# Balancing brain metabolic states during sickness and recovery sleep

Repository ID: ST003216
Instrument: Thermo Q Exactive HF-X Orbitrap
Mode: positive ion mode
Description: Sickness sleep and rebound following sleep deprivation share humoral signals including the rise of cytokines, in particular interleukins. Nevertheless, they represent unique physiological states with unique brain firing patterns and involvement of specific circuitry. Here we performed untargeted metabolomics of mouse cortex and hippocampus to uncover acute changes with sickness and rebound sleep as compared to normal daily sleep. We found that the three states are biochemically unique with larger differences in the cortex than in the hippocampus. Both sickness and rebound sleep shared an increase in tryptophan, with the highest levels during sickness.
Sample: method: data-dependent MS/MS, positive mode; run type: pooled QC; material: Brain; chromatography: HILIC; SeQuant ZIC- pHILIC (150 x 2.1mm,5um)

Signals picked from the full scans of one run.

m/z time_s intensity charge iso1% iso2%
100.112 746 5.5e5 - - -
193.993 746 4.1e5 - - -
194.003 747 5.2e5 - - -
194.084 749 4.1e6 - - -
132.102 749 3.1e6 - - -
176.967 749 1.3e6 - - -
128.107 750 2.4e6 - - -
86.060 750 1.4e6 - - -
352.923 750 6.5e5 - - -
135.102 750 2.8e6 - - -
98.984 750 1.8e6 - - -
193.977 750 4.3e5 - - -
352.883 750 4.2e5 - - -
212.089 750 4.2e5 - - -
176.990 753 1.1e6 - - -
191.139 755 6.3e5 - - -
198.953 756 3.0e6 - - -
176.952 756 1.1e6 - - -
212.070 756 3.6e5 - - -
176.991 757 8.3e5 - - -
176.967 758 1.0e6 - - -
198.953 759 2.9e6 - - -
98.984 760 1.7e6 - - -
171.113 761 2.5e6 - - -
904.770 761 7.6e5 - - -
176.951 761 6.3e5 - - -
536.884 761 6.5e5 - - -
130.159 761 6.0e5 - - -
258.110 761 5.0e5 - - -
304.066 761 3.4e5 - - -
322.077 762 3.6e6 1 11 -
176.967 762 1.2e6 - - -
212.090 762 3.9e5 - - -
133.097 763 5.2e5 - - -
198.953 765 2.9e6 - - -
176.967 765 1.1e6 - - -
116.071 765 5.7e5 - - -
193.993 765 4.0e5 - - -
95.997 765 3.5e5 - - -
352.990 766 3.9e5 - - -
122.081 767 2.9e6 - - -
114.066 767 2.6e6 - - -
176.991 767 1.1e6 - - -
194.085 768 4.0e6 - - -
132.102 768 2.9e6 - - -
171.113 768 2.8e6 - - -
128.107 768 2.4e6 - - -
124.087 768 2.2e6 - - -
213.095 769 4.1e5 - - -
95.997 769 3.3e5 - - -
194.020 770 4.1e5 - - -
104.071 772 5.3e6 - - -
193.977 772 3.7e5 - - -
212.071 772 3.5e5 - - -
72.081 772 7.0e5 - - -
144.102 774 2.0e6 1 6 -
177.974 774 1.4e6 - - -
123.594 774 6.3e5 - - -
98.984 775 1.6e6 - - -
122.081 778 2.6e6 - - -
152.128 778 1.7e6 - - -
176.967 778 8.5e5 - - -
137.071 778 3.1e6 - - -
135.102 778 3.0e6 - - -
176.967 778 1.1e6 - - -
352.923 779 6.3e5 - - -
255.097 780 3.2e5 - - -
114.066 781 2.6e6 - - -
137.071 783 4.8e6 1 6 -
352.925 783 5.9e5 - - -
212.090 783 4.4e5 - - -
119.085 783 3.2e5 - - -
352.879 784 3.9e5 - - -
336.915 785 4.1e5 - - -
137.060 786 3.5e5 - - -
150.055 787 1.1e6 - - -
176.954 787 5.7e5 - - -
199.987 788 2.7e6 1 4 -
122.081 788 2.6e6 - - -
154.086 788 3.2e5 - - -
152.071 789 5.4e5 - - -
135.102 790 2.6e6 - - -
98.984 790 1.5e6 - - -
176.967 790 1.2e6 - - -
212.089 790 4.8e5 - - -
193.993 790 4.5e5 - - -
104.071 792 4.3e6 - - -
212.071 792 3.5e5 - - -
352.884 792 3.5e5 - - -
194.085 793 3.6e6 - - -
176.952 793 1.1e6 - - -
198.953 794 3.2e6 - - -
232.165 794 3.3e5 - - -
214.100 795 4.3e5 - - -
124.097 796 2.2e6 - - -
352.923 796 6.1e5 - - -
352.880 796 4.2e5 - - -
176.988 796 3.3e5 - - -
122.081 797 2.7e6 - - -
176.990 799 9.3e5 - - -
193.992 799 4.0e5 - - -
212.089 800 4.4e5 - - -
352.948 801 4.7e5 - - -
128.107 802 2.4e6 - - -
212.090 802 4.3e5 - - -
194.084 802 4.3e6 - - -
171.113 802 3.1e6 - - -
135.101 802 3.0e6 - - -
122.081 802 2.9e6 - - -
114.066 802 2.6e6 - - -
176.967 802 9.1e5 - - -
190.050 802 6.0e5 - - -
352.922 802 5.2e5 - - -
352.924 802 5.0e5 - - -
147.113 803 3.1e6 - - -
176.951 803 8.5e5 - - -
198.953 805 3.8e6 - - -
176.954 807 6.3e5 - - -
130.086 808 4.3e6 - - -
84.081 808 3.2e6 1 6 -
212.090 808 4.9e5 - - -
212.089 808 4.6e5 - - -
135.101 809 2.6e6 - - -
90.095 809 1.2e6 - - -
128.071 809 1.0e6 - - -
212.069 809 4.0e5 - - -
499.040 810 2.1e6 1 10 -
176.952 810 9.6e5 - - -
675.004 810 8.9e5 1 11 -
323.076 810 5.3e5 - - -
850.968 810 4.5e5 - - -
193.976 810 3.4e5 - - -
137.103 811 1.3e6 - - -
155.127 812 4.2e6 - - -
176.991 812 6.8e5 - - -
135.088 812 3.2e5 - - -
84.081 813 3.4e6 - - -
122.081 813 2.7e6 - - -
90.095 813 1.4e6 - - -
176.953 813 8.0e5 - - -
507.054 813 6.8e5 - - -
104.071 814 5.0e6 - - -
114.066 814 2.1e6 1 7 -
352.948 814 4.9e5 - - -
212.101 814 4.8e5 - - -
194.003 814 3.7e5 - - -
194.020 814 3.3e5 - - -
176.990 815 9.1e5 - - -
193.977 816 3.2e5 - - -
198.953 817 3.3e6 - - -
98.984 817 1.7e6 - - -
149.023 818 7.2e6 - - -
176.967 818 1.0e6 - - -
114.066 819 2.4e6 - - -
199.987 820 2.2e6 - - -
122.076 820 3.4e5 - - -
768.797 822 1.2e6 1 16 -
592.834 823 3.1e6 - - -
433.896 823 2.7e6 - - -
122.081 823 2.1e6 1 9 -
274.959 823 1.4e6 - - -
417.865 824 1.4e6 - - -
944.761 824 4.6e5 - - -
609.860 824 3.7e5 - - -
194.084 825 4.1e6 - - -
135.102 825 3.0e6 - - -
434.892 825 5.1e5 - - -
130.590 825 4.6e5 - - -
114.066 826 2.2e6 - - -
593.828 826 4.4e5 - - -
513.863 830 3.1e6 - - -
848.764 831 8.3e5 - - -
689.826 831 8.1e5 - - -
122.082 832 2.0e6 - - -
354.925 832 1.2e6 - - -
176.967 832 8.0e5 - - -
672.800 832 6.5e5 - - -
496.836 832 3.8e5 - - -
114.066 833 2.4e6 - - -
104.071 833 4.4e6 - - -
194.084 833 3.9e6 - - -
135.101 833 3.0e6 - - -
124.087 833 2.0e6 - - -
160.076 833 9.6e5 1 15 -
176.952 833 9.1e5 - - -
124.097 836 2.1e6 - - -
86.060 836 1.2e6 - - -
127.098 836 6.8e5 - - -
130.097 837 9.3e5 - - -
176.967 837 9.1e5 - - -
193.993 837 3.5e5 - - -
184.124 838 9.9e5 - - -
116.071 838 6.4e5 - - -
138.105 838 6.3e5 - - -
176.116 838 5.7e5 - - -
136.103 838 4.7e5 - - -
184.130 838 4.1e5 - - -
158.092 838 3.2e5 - - -
98.984 839 1.5e6 - - -
124.097 839 2.0e6 - - -
158.961 840 3.9e6 - - -
352.922 840 5.2e5 - - -
193.993 840 3.5e5 - - -
217.998 843 6.9e6 - - -
128.107 843 1.8e6 - - -
122.081 844 2.7e6 - - -
195.123 844 3.5e5 - - -
118.086 846 6.7e6 - - -
104.070 846 4.5e6 - - -
135.101 846 2.9e6 - - -
176.967 846 1.2e6 - - -
352.922 846 6.4e5 - - -
212.089 846 5.6e5 - - -
193.993 846 4.8e5 - - -
212.120 847 3.6e5 - - -
176.990 848 8.3e5 - - -
212.089 849 4.5e5 - - -
193.993 849 3.8e5 - - -
176.967 850 1.0e6 - - -
135.102 851 2.9e6 - - -
122.081 851 2.9e6 - - -
171.113 851 2.6e6 - - -
199.987 851 2.3e6 - - -
98.984 852 1.4e6 - - -
104.071 857 4.7e6 - - -
194.084 858 4.4e6 - - -
132.102 858 2.8e6 - - -
122.081 858 2.8e6 - - -
128.107 858 1.8e6 - - -
176.951 859 7.5e5 - - -
176.953 864 8.0e5 - - -
212.089 864 4.0e5 - - -
212.070 864 3.5e5 - - -
352.882 864 3.2e5 - - -
135.101 864 2.7e6 - - -
132.102 865 2.6e6 - - -
114.066 865 2.3e6 - - -
199.987 865 2.2e6 - - -
176.967 866 8.3e5 - - -
193.993 867 3.2e5 - - -
212.089 868 3.5e5 - - -
552.844 869 2.2e6 - - -
212.119 870 3.5e5 - - -
98.984 871 1.5e6 - - -
176.990 871 8.1e5 - - -
135.102 871 3.0e6 - - -
122.081 874 2.9e6 - - -
171.113 875 3.0e6 - - -
128.107 876 2.0e6 - - -
98.984 876 1.5e6 - - -
176.967 876 9.2e5 - - -
132.102 877 2.9e6 - - -
135.102 880 3.2e6 - - -
171.113 880 2.9e6 - - -
176.953 880 7.0e5 - - -
176.991 880 5.7e5 - - -
352.924 880 4.6e5 - - -
212.071 880 3.1e5 - - -
176.952 881 8.2e5 - - -
352.948 882 4.9e5 - - -
124.087 883 1.5e6 - - -
176.976 883 9.1e5 - - -
198.953 884 4.4e6 - - -
158.961 884 3.7e6 - - -
124.097 884 2.1e6 - - -
98.984 884 1.5e6 - - -
132.102 886 2.8e6 - - -
176.967 886 1.0e6 - - -
212.089 886 4.7e5 - - -
193.993 887 3.6e5 - - -
352.924 889 4.9e5 - - -
119.085 889 4.2e5 - - -
86.060 890 1.1e6 - - -
132.102 890 2.4e6 - - -
176.990 890 7.5e5 - - -
98.984 894 1.3e6 - - -
199.987 895 2.0e6 - - -
728.806 896 9.1e5 - - -
176.951 896 6.2e5 - - -
98.984 898 1.3e6 - - -
104.071 902 4.9e6 - - -
135.102 902 3.2e6 - - -
122.081 902 2.7e6 - - -
132.102 902 2.6e6 - - -
124.097 902 2.0e6 - - -
212.103 902 3.4e5 - - -
176.953 903 7.9e5 - - -
176.977 904 4.5e5 - - -
411.917 905 3.8e5 - - -
217.998 906 6.6e6 - - -
176.991 906 7.6e5 - - -
213.095 908 3.1e5 - - -
199.987 909 2.0e6 - - -
212.120 910 3.1e5 - - -
176.967 911 9.5e5 - - -
176.990 911 7.3e5 - - -
212.089 911 4.2e5 - - -
193.993 911 3.4e5 - - -
198.953 912 4.2e6 - - -
352.923 913 4.9e5 - - -
176.989 913 4.3e5 - - -
124.097 915 2.0e6 - - -
135.102 916 3.0e6 - - -
176.968 916 8.3e5 - - -
214.927 916 4.4e5 - - -
171.113 916 2.7e6 - - -
254.948 916 4.6e5 - - -
132.102 917 2.8e6 - - -
122.081 917 2.8e6 - - -
114.066 917 2.5e6 - - -
124.097 917 2.4e6 - - -
152.128 917 2.0e6 - - -
124.087 917 1.5e6 - - -
352.881 917 3.2e5 - - -
236.938 917 3.2e5 - - -
86.060 922 1.1e6 - - -
176.990 922 7.1e5 - - -
135.102 923 3.3e6 - - -
122.081 923 2.9e6 - - -
212.089 927 3.9e5 - - -
193.993 927 3.3e5 - - -
394.891 928 8.3e5 - - -
176.991 928 7.4e5 - - -
352.925 928 5.3e5 - - -
136.022 929 1.6e6 - - -
98.984 929 1.4e6 - - -
235.966 929 5.8e5 - - -
176.954 929 4.9e5 - - -
220.182 929 4.4e5 - - -
352.948 932 4.5e5 - - -
122.081 933 2.7e6 - - -
176.978 933 3.6e5 - - -
176.967 934 1.0e6 - - -
212.090 934 3.8e5 - - -
176.990 935 6.5e5 - - -
212.120 935 3.5e5 - - -
122.081 936 2.8e6 - - -
132.102 936 2.5e6 - - -
176.967 936 7.6e5 - - -
352.922 936 5.6e5 - - -
212.090 936 5.1e5 - - -
193.993 936 4.0e5 - - -
176.991 938 6.5e5 - - -
194.084 942 4.1e6 - - -
135.102 942 3.2e6 - - -
114.066 942 2.5e6 - - -
176.952 942 7.2e5 - - -
902.809 942 6.2e5 - - -
212.070 942 3.2e5 - - -
550.881 943 4.3e6 1 4 3
726.845 943 1.4e6 - - -
176.967 943 7.9e5 - - -
574.826 943 4.3e5 - - -
124.097 944 2.1e6 - - -
176.973 944 1.9e6 - - -
212.098 944 1.2e6 - - -
194.001 944 9.2e5 - - -
176.976 944 8.7e5 - - -
212.102 944 4.9e5 - - -
194.004 944 3.7e5 - - -
748.826 945 1.3e6 - - -
924.790 945 5.0e5 - - -
572.863 946 3.9e6 1 4 4
770.808 946 1.2e6 - - -
946.772 946 4.4e5 - - -
396.899 947 6.3e6 1 2 2
594.844 947 2.6e6 - - -
792.790 947 9.2e5 - - -
418.881 948 4.6e6 - - -
616.826 948 1.9e6 - - -
814.772 948 6.8e5 - - -
116.082 948 3.6e5 - - -
440.863 949 4.2e6 - - -
462.845 949 3.3e6 - - -
638.808 949 2.0e6 - - -
682.772 949 1.5e6 - - -
660.790 949 1.3e6 - - -
836.754 949 6.8e5 - - -
858.736 949 6.2e5 - - -
902.701 949 5.6e5 - - -
880.718 949 5.2e5 - - -
202.924 949 4.2e5 - - -
484.827 949 1.4e6 - - -
546.827 949 8.9e5 - - -
766.755 949 5.1e5 - - -
568.809 949 4.7e5 - - -
704.754 949 4.6e5 - - -
264.899 950 6.0e6 - - -
132.102 950 2.6e6 - - -
506.809 950 6.1e5 - - -
348.881 950 6.0e5 - - -
590.791 950 5.7e5 - - -
630.809 950 4.7e5 - - -
612.773 950 3.2e5 - - -
282.909 950 3.2e5 - - -
286.881 951 4.3e6 - - -
696.755 951 3.5e5 - - -
326.873 952 3.0e6 - - -
392.845 952 2.1e6 - - -
432.837 952 1.4e6 - - -
